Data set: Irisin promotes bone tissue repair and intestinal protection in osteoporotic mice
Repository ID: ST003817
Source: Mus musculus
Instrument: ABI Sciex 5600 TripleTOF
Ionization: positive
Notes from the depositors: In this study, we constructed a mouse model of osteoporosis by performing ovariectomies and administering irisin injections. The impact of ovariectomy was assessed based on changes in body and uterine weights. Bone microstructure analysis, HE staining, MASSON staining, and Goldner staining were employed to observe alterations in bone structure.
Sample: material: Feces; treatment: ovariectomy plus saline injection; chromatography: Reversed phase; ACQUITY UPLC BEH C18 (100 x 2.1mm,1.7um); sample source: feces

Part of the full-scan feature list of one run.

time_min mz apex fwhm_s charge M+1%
1.80 217.1552 3.6e7 5 1 9
1.82 145.0498 7.8e6 7 1 6
1.83 166.0867 1.9e7 2 - -
1.84 115.0393 6.5e7 3 1 5
1.85 167.0567 1.2e7 4 1 5
1.86 127.0505 1.5e7 5 1 4
1.86 88.1127 7.9e6 5 - -
1.87 162.0552 8.3e6 6 1 8
1.91 310.1289 1.2e7 6 1 14
1.92 166.0865 8.9e8 5 1 9
1.92 120.0810 2.9e8 6 1 8
1.92 328.1396 6.9e7 7 1 15
1.92 103.0546 2.0e7 6 1 8
1.92 278.1602 1.4e7 10 - -
1.93 260.1497 7.9e6 9 1 14
1.97 203.1395 2.6e7 5 1 9
1.98 233.1501 2.1e7 6 1 10
1.98 100.0762 2.0e7 6 1 6
1.98 169.0974 1.7e7 6 1 7
1.99 154.0501 2.0e7 6 1 8
1.99 219.1343 1.4e7 10 - -
1.99 279.1346 1.1e7 5 1 15
1.99 298.1291 8.9e6 7 1 13
2.00 220.1184 9.5e7 5 1 9
2.04 192.1387 9.1e6 15 1 14
2.06 302.1970 3.1e7 5 1 15
2.06 189.1238 1.9e7 10 1 8
2.09 243.1836 1.8e7 4 2 32
2.09 308.1977 8.1e6 5 1 16
2.19 229.1554 5.9e7 10 1 11
2.19 345.1314 1.5e7 4 1 13
2.20 231.1709 3.8e7 6 1 11
2.20 391.2085 8.3e6 14 1 17
2.20 239.1495 8.0e6 15 1 16
2.21 326.0384 7.8e6 4 1 10
2.26 205.0977 8.9e7 5 1 11
2.26 188.0710 5.5e7 5 1 11
2.28 293.1918 9.0e6 4 2 32
2.29 261.1451 7.6e6 6 1 9
2.34 162.0553 9.1e6 5 1 9
2.37 129.0549 1.9e7 6 1 7
2.43 190.0502 9.8e7 6 1 10
2.44 245.1865 1.7e7 12 - -
2.44 144.0810 1.6e7 5 1 9
2.47 114.0917 1.1e7 7 1 6
2.47 344.2285 7.4e6 7 1 16
2.50 316.2125 2.1e7 4 1 17
2.50 263.1395 1.0e7 15 1 17
2.52 130.1592 1.3e7 5 1 8
2.54 208.0608 2.6e8 6 1 11
2.54 162.0551 6.7e7 6 1 9
2.54 164.5341 9.3e6 9 2 14
2.54 230.0428 8.5e6 5 1 11
2.57 495.2974 1.2e7 5 1 29
2.71 258.2070 1.9e7 5 1 14
2.72 269.1754 3.1e7 4 1 16
2.75 193.1228 1.3e7 6 1 11
2.85 99.0809 3.3e7 4 - -
2.92 192.0659 6.7e7 7 1 10
2.92 146.0603 2.7e7 6 1 9
2.92 174.0552 7.6e6 5 1 10
2.93 227.1282 9.4e6 6 1 11
2.94 99.0809 3.1e7 13 - -
2.95 323.1608 1.2e7 4 1 16
3.10 146.0602 1.0e7 3 - -
3.10 235.1081 7.4e6 5 1 11
3.12 134.0601 1.7e7 3 - -
3.14 146.0602 1.8e7 4 1 9
3.17 134.0601 4.8e7 6 1 9
3.23 195.0656 2.2e7 5 1 10
3.23 177.0549 1.3e7 5 1 10
3.38 102.0342 1.2e7 112 - -
3.40 218.2118 6.3e7 4 1 14
3.43 229.1438 7.9e6 5 1 12
3.44 313.1073 1.1e7 8 1 19
3.45 219.1747 1.5e7 5 1 15
3.45 365.2804 1.0e7 4 1 19
3.45 147.1128 8.7e6 4 1 5
3.48 262.2379 8.7e6 4 1 16
3.54 374.2441 2.2e7 4 1 21
3.55 319.1653 2.6e7 9 1 17
3.58 593.3332 1.0e8 5 1 35
3.58 595.3486 2.4e7 4 1 33
3.59 591.3174 5.8e7 5 1 37
3.61 329.2113 9.3e6 4 1 21
3.66 228.1233 1.3e7 5 1 11
3.66 452.3123 1.2e7 8 1 24
3.66 182.1177 8.8e6 5 1 10
3.67 321.1810 1.7e7 4 1 17
3.72 441.2025 2.3e7 4 1 24
3.73 183.0782 1.4e7 5 1 6
3.78 255.0654 1.6e7 5 1 15
3.82 257.0810 1.2e7 5 1 16
3.85 285.0759 3.6e7 4 1 17
3.89 381.3114 1.0e7 4 1 23
3.96 188.2010 6.3e7 4 1 11
4.02 377.2800 9.2e6 5 1 26
4.07 246.2427 3.1e8 5 1 16
4.08 345.2424 1.5e7 5 1 23
4.10 202.2165 1.9e7 4 1 11
4.12 110.0203 1.7e7 96 - -
4.12 98.5125 1.5e7 184 - -
4.12 290.2690 1.3e7 4 1 16
4.12 209.0808 1.1e7 37 - -
4.13 541.3483 1.8e7 8 1 29
4.13 207.0652 1.4e7 40 1 12
4.18 395.2905 3.4e7 5 1 23
4.24 274.1835 8.1e6 6 1 17
4.27 498.3245 3.1e7 4 1 29
4.28 379.2955 1.7e8 4 1 23
4.28 383.3266 2.3e7 4 1 22
4.28 243.1016 1.3e7 5 1 17
4.33 371.2583 2.0e7 7 1 26
4.38 389.2683 2.2e7 8 1 23
4.44 897.5375 1.1e7 8 1 52
4.44 487.3050 8.5e6 5 1 36
4.45 285.6641 9.3e6 28 - -
4.47 405.2632 9.4e6 10 1 31
4.49 373.2732 1.4e9 6 1 26
4.49 355.2627 5.9e8 6 1 27
4.49 817.5809 5.8e7 9 1 49
4.49 337.2523 3.3e7 6 1 25
4.49 343.2628 1.4e7 6 1 25
4.49 159.1166 1.0e7 9 1 13
4.49 313.2159 8.1e6 6 1 28
4.52 381.3110 3.8e7 5 1 23
4.52 385.3422 1.2e7 5 1 23
4.52 521.1803 9.8e6 8 1 29
4.52 351.1225 9.4e6 10 1 23
4.53 259.0963 9.9e6 4 1 16
4.55 431.3155 2.0e7 5 1 27
4.57 439.3187 9.9e6 7 1 26
4.59 489.3207 2.3e7 5 1 30
4.59 334.2740 1.2e7 4 1 28
4.59 471.3100 1.0e7 5 1 33
4.60 359.2577 8.1e6 5 1 27
4.63 274.2737 1.5e9 5 1 18
4.66 353.2472 1.5e7 6 1 27
4.67 230.2476 1.6e8 5 1 15
4.67 482.3298 1.3e7 11 1 29
4.68 318.3000 1.7e8 4 1 18
4.69 391.2842 5.6e8 5 1 27
4.69 817.5806 5.0e7 4 1 51
4.69 81.0703 8.2e6 5 - -
4.70 389.2682 4.5e7 7 1 26
4.70 407.2790 3.5e7 5 1 27
4.71 362.3260 3.3e7 5 1 20
4.71 371.2581 2.4e7 10 1 24
4.71 186.2215 1.6e7 4 1 11
4.73 427.3203 1.4e7 5 1 32
4.77 272.2584 8.1e7 4 1 17
4.83 200.2372 1.6e7 4 1 13
4.85 473.3261 1.2e8 5 1 29
4.85 455.3156 4.5e7 5 1 34
4.85 405.2637 2.0e7 4 1 25
4.85 437.3051 1.6e7 4 1 29
4.86 423.2741 1.4e7 4 1 25
4.88 480.3141 2.5e7 4 1 28
4.90 423.3216 3.2e7 6 1 27
4.92 214.2529 1.1e7 5 1 15
4.93 457.3311 6.5e7 6 1 32
4.93 475.3426 1.8e7 5 1 32
4.93 439.3209 1.3e7 10 1 33
4.93 489.3213 8.3e6 8 1 31
4.99 482.3302 1.2e7 5 1 28
5.00 407.2791 2.9e7 10 1 25
5.04 373.2738 2.4e8 7 1 25
5.04 355.2632 8.4e7 9 1 25
5.04 817.5810 3.9e7 4 1 52
5.04 426.3211 2.2e7 8 1 35
5.05 608.3346 1.4e7 5 1 36
5.08 200.0473 5.8e8 5 1 9
5.08 154.0417 1.1e8 5 1 8
5.08 244.0373 2.2e7 5 1 10
5.08 198.0316 1.9e7 5 1 10
5.08 81.0704 8.2e6 21 - -
5.09 375.2894 4.4e7 10 1 28
5.09 437.3016 9.0e6 4 1 25
5.13 286.2741 1.6e7 4 1 21
5.16 462.3424 1.6e7 7 1 28
5.16 801.5863 1.2e7 8 1 52
5.16 281.2475 1.0e7 5 1 21
5.17 357.2786 1.3e9 5 1 26
5.17 339.2681 3.1e7 5 1 24
5.17 221.1535 2.4e7 5 1 11
5.17 81.0704 1.9e7 11 1 7
5.17 161.1324 1.2e7 5 1 14
5.17 275.2004 8.7e6 6 1 19
5.19 302.3053 7.7e8 4 1 19
5.22 346.3317 1.9e7 5 1 19
5.24 258.2791 6.0e7 4 1 16
5.25 482.3299 8.5e7 4 1 31
5.27 214.2529 8.8e6 5 1 15
5.27 288.2898 8.3e6 7 1 22
5.28 473.3261 4.1e7 6 1 31
5.33 391.2843 1.8e8 8 1 27
5.34 524.3711 3.1e7 38 1 27
5.34 421.3062 1.4e7 11 1 22
5.36 315.2530 1.6e7 4 1 18
5.36 297.2425 9.2e6 5 1 18
5.39 300.2898 2.5e8 5 1 19
5.39 282.2791 6.8e7 5 1 19
5.41 403.2956 8.3e6 9 1 33
5.42 413.3051 9.7e6 11 1 27
5.43 455.3157 4.1e7 6 1 32
5.44 437.3053 1.1e7 5 1 28
5.48 393.2865 3.5e7 5 1 22
5.48 372.3110 1.6e7 4 1 23
5.49 376.2597 5.8e7 5 1 21
5.49 421.3173 1.5e7 5 1 29
5.49 398.2415 1.3e7 6 1 19
5.50 375.2896 9.1e7 5 1 26
5.50 359.2854 1.2e7 8 - -
5.50 339.2684 1.2e7 8 1 25
5.50 415.3209 8.9e6 10 - -
5.52 457.3314 1.1e7 9 1 29
5.55 302.3054 5.9e7 5 1 19
5.58 391.2843 4.3e8 5 1 27
5.58 373.2738 1.1e8 5 1 25
5.58 355.2633 4.2e7 5 1 24
5.58 413.2661 1.9e7 5 1 26
5.58 309.2576 8.2e6 5 1 24
5.61 415.2116 2.6e7 5 1 26
5.61 432.2383 8.5e6 4 1 26
5.64 398.3268 1.2e7 7 1 26
5.67 389.2689 4.9e7 5 1 25
5.68 371.2584 2.2e7 6 1 26
5.68 406.2954 8.0e6 5 1 25
5.76 330.3366 2.5e8 5 1 22
5.81 90.5263 1.1e7 49 - -
5.83 286.3107 2.4e7 4 1 18
5.83 448.3424 7.7e6 4 1 28
5.85 424.3425 1.8e7 5 1 32
5.86 441.3365 7.6e6 7 1 29
5.87 102.0341 1.9e7 28 - -
5.87 110.0203 1.7e7 48 - -
5.87 111.0205 8.2e6 26 - -
5.89 242.2843 4.0e7 5 1 16
5.90 100.1125 4.7e7 8 - -
5.90 415.3212 1.0e7 6 1 31
5.92 468.3089 8.8e6 9 1 25
5.94 471.3108 2.1e7 6 1 31
5.96 440.2773 3.7e7 14 1 23
5.97 356.3527 7.7e7 6 1 24
5.97 361.2374 9.9e6 5 1 24
6.01 385.3424 9.9e6 4 1 25
6.01 257.1535 9.7e6 26 2 33
6.03 328.3210 3.1e7 4 1 21
6.08 87.2876 2.3e7 6 - -
6.09 357.2787 1.2e9 10 1 26
6.09 785.5913 3.9e8 5 1 59
6.09 375.2893 7.2e7 10 1 27
6.09 339.2681 6.5e7 10 1 25
6.09 87.3991 1.3e7 3 - -
6.09 807.5737 1.2e7 6 1 61
6.09 415.2815 9.4e6 5 1 25
6.09 91.0547 9.1e6 10 1 7
6.09 243.2108 8.3e6 8 1 20
6.09 105.0701 8.0e6 5 1 9
6.09 118.0653 7.6e6 10 1 8
6.10 215.1794 8.7e6 9 1 17
6.10 81.0704 7.8e6 10 - -
6.12 400.3422 9.3e7 4 1 24
6.12 783.5765 2.8e7 5 1 56
6.13 373.2735 8.9e7 5 1 25
6.13 355.2633 3.4e7 5 1 25
6.13 408.3108 2.7e7 5 1 28
6.20 494.3242 1.8e7 8 1 25
6.28 457.3310 7.0e7 5 1 32
6.29 426.3581 5.1e7 6 1 27
6.32 100.1125 5.3e7 28 - -
6.36 128.1435 1.8e7 73 - -
6.38 304.3002 4.7e7 6 1 21
6.39 469.2929 1.4e7 33 1 26
6.41 100.1125 5.5e7 4 - -
6.46 457.3677 1.3e7 4 1 31
6.46 439.3574 8.6e6 4 1 29
6.47 482.3247 1.4e7 8 1 27
6.47 90.5263 1.0e7 115 - -
6.50 358.3681 8.4e7 5 1 23
6.53 98.5124 1.1e7 130 - -
6.60 520.3401 1.9e7 8 1 27
6.60 279.2321 1.1e7 8 1 21
6.63 454.2929 5.4e7 6 1 22
6.67 270.3157 7.5e7 6 1 18
6.68 100.1125 6.2e7 18 - -
6.70 439.3210 1.0e7 6 1 31
6.71 128.1435 2.1e7 26 - -
6.71 142.1591 1.7e7 67 - -
6.71 110.0203 1.5e7 133 - -
6.73 102.0342 1.9e7 117 - -
6.76 353.2691 1.1e7 8 1 21
6.81 457.3312 3.7e7 6 1 31
6.82 281.2476 1.9e7 6 1 19
6.89 428.3736 2.0e7 6 1 31
6.90 752.5152 8.8e6 6 1 40
6.93 708.4896 1.3e7 7 1 39
6.94 480.3088 2.3e7 8 1 25
6.94 455.3156 1.6e7 5 1 32
6.95 664.4630 2.3e7 6 1 35
6.97 620.4370 3.0e7 8 1 38
6.97 625.3924 7.5e6 8 1 36
6.98 438.2979 7.2e7 7 1 25
6.99 576.4111 4.5e7 7 1 33
6.99 581.3660 1.1e7 7 1 30
6.99 559.3842 9.9e6 6 1 33
7.02 532.3848 4.0e7 8 1 31
7.02 537.3399 1.1e7 10 1 30
7.02 515.3577 1.0e7 7 1 33
7.03 488.3584 3.3e7 7 1 29
7.03 471.3316 1.0e7 6 1 29
7.04 444.3322 2.2e7 7 1 24
7.04 493.3134 1.3e7 9 - -
7.04 449.2874 1.1e7 9 1 29
7.04 427.3056 9.1e6 6 1 26
7.05 400.3061 9.2e6 7 1 25
7.06 100.1125 6.3e7 5 - -
7.18 496.3397 2.6e8 11 1 27
7.24 459.3470 1.3e7 6 1 28
7.25 100.1124 6.7e7 3 - -
7.28 464.3138 4.6e7 10 1 25
7.34 142.1591 1.9e7 8 - -
7.39 142.1592 1.9e7 3 - -
7.39 297.2425 8.4e6 11 1 20
7.40 301.2526 1.4e7 7 1 24
7.47 359.2947 3.5e7 6 1 25
7.49 441.3365 8.2e6 6 1 32
7.53 522.3556 4.5e7 12 1 27
7.55 100.1125 7.3e7 21 - -
7.60 283.2632 1.3e8 6 1 20
7.60 265.2527 2.9e7 6 1 18
7.66 485.5041 1.2e7 7 1 32
7.66 427.3573 1.2e7 8 1 31
7.67 142.1591 2.0e7 11 - -
7.67 243.2557 1.9e7 6 2 31
7.70 100.1124 7.9e7 6 - -
7.70 480.3451 5.3e7 14 1 29
7.76 324.2901 1.4e7 7 1 20
7.76 353.2690 1.2e7 8 1 22
7.83 100.1125 8.7e7 7 - -
7.83 142.1592 2.4e7 9 - -
7.88 299.2582 4.9e7 7 1 19
7.99 441.3727 7.3e7 6 1 33
7.99 423.3624 2.9e7 6 1 32
8.01 482.3242 8.1e7 7 1 26
8.01 425.2148 9.1e6 9 1 21
8.02 403.2329 2.2e7 9 1 25
8.04 142.1591 2.5e7 13 - -
8.09 100.1124 9.7e7 6 - -
8.09 142.1591 2.6e7 4 - -
8.09 506.3603 1.6e7 16 1 28
8.17 142.1591 2.8e7 5 - -
8.17 510.3558 8.6e6 17 1 26
8.21 439.3209 1.4e7 6 1 30
8.28 100.1124 1.1e8 6 - -
8.29 300.2899 6.6e7 6 1 19
8.34 142.1591 2.9e7 17 - -
8.35 439.3572 1.7e7 6 1 30
8.35 379.2844 1.2e7 6 1 24
8.42 100.1124 1.1e8 10 - -
8.47 355.2844 8.4e7 9 1 23
8.47 263.2370 4.5e7 9 1 20
8.47 337.2736 2.8e7 9 1 20
8.47 245.2266 1.2e7 9 1 18
8.48 466.3294 2.1e7 11 - -
8.53 257.2714 1.4e7 8 2 35
8.53 513.5354 8.4e6 7 1 36
8.59 142.1592 3.3e7 6 - -
8.60 326.3057 2.8e7 9 1 21
8.62 153.1387 1.3e7 97 - -
8.63 100.1124 1.2e8 8 - -
8.71 142.1592 3.7e7 7 - -
8.77 142.1591 4.0e7 5 - -
8.81 100.1124 1.4e8 3 - -
8.83 256.2636 1.8e7 8 1 15
8.84 381.3001 8.4e6 7 1 25
8.88 100.1124 1.4e8 6 - -
8.93 305.2476 1.1e7 17 1 23
8.96 142.1591 4.1e7 12 - -
8.96 282.1364 8.2e6 6 2 40
9.06 100.1124 1.5e8 13 - -
9.07 786.5997 5.0e7 117 1 50
9.07 142.1591 4.1e7 6 - -
9.07 810.6005 2.5e7 107 1 49
9.07 760.5842 2.4e7 124 1 46
9.07 524.3711 8.3e6 26 1 26
9.09 282.2792 5.1e7 8 1 19
9.18 100.1124 1.6e8 3 - -
9.18 84.0814 2.0e7 3 - -
9.20 98.0969 3.2e7 93 - -
9.24 297.2789 9.4e6 7 1 20
9.26 142.1591 4.5e7 13 - -
9.31 357.3002 1.4e7 11 1 24
9.31 339.2897 7.8e6 13 1 26
9.34 142.1591 5.0e7 4 - -
9.39 411.3626 3.8e7 9 1 31
9.39 393.3515 1.6e7 8 1 32
9.39 271.2872 7.9e6 9 2 41
9.42 84.0813 2.8e7 18 - -
9.46 100.1124 2.2e8 6 - -
